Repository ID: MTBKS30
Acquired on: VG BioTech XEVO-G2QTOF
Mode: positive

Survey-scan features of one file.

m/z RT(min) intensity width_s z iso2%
470.262 6.89 6.3e3 3 - -
283.170 6.89 5.7e3 4 - -
169.086 6.89 5.4e3 4 1 -
433.237 6.89 3.5e3 3 - -
265.158 6.89 3.3e3 4 - -
434.241 6.89 2.4e3 3 - -
301.181 6.89 1.8e3 2 - -
451.247 6.89 1.7e3 6 - -
416.232 6.89 7.8e2 4 - -
171.078 6.89 1.9e2 8 - -
389.200 6.89 4.8e1 4 - -
407.221 6.89 4.5e1 3 - -
263.147 6.90 2.9e2 6 - -
197.097 6.90 8.9e1 5 - -
282.151 6.92 1.0e2 5 - -
125.057 6.93 7.3e1 7 - -
433.237 7.24 2.2e2 6 - -
518.315 8.69 1.3e2 4 - -
184.070 8.69 9.6e1 2 - -
337.275 9.09 7.5e2 6 - -
521.347 9.35 7.4e1 6 - -
522.363 9.86 1.8e2 2 - -
184.071 9.86 2.8e2 5 - -
184.075 9.88 2.1e2 4 - -
531.243 11.11 9.2e2 3 - -
591.261 11.11 7.6e2 9 - -
549.242 11.11 1.7e2 4 - -
476.210 11.11 1.2e2 3 1 -
609.271 11.12 5.9e3 4 1 -
608.262 11.12 2.6e2 3 - -
485.236 11.12 1.9e2 8 1 -
560.228 11.12 5.7e1 5 - -
550.266 11.16 8.0e1 5 - -
550.251 11.16 6.8e1 4 - -
592.298 11.19 9.2e1 4 - -
623.285 11.20 4.8e3 5 1 -
149.930 11.86 1.4e2 5 - -
108.904 11.86 5.1e1 4 - -
147.932 11.90 1.8e2 5 - -
97.968 13.24 5.8e1 5 - -
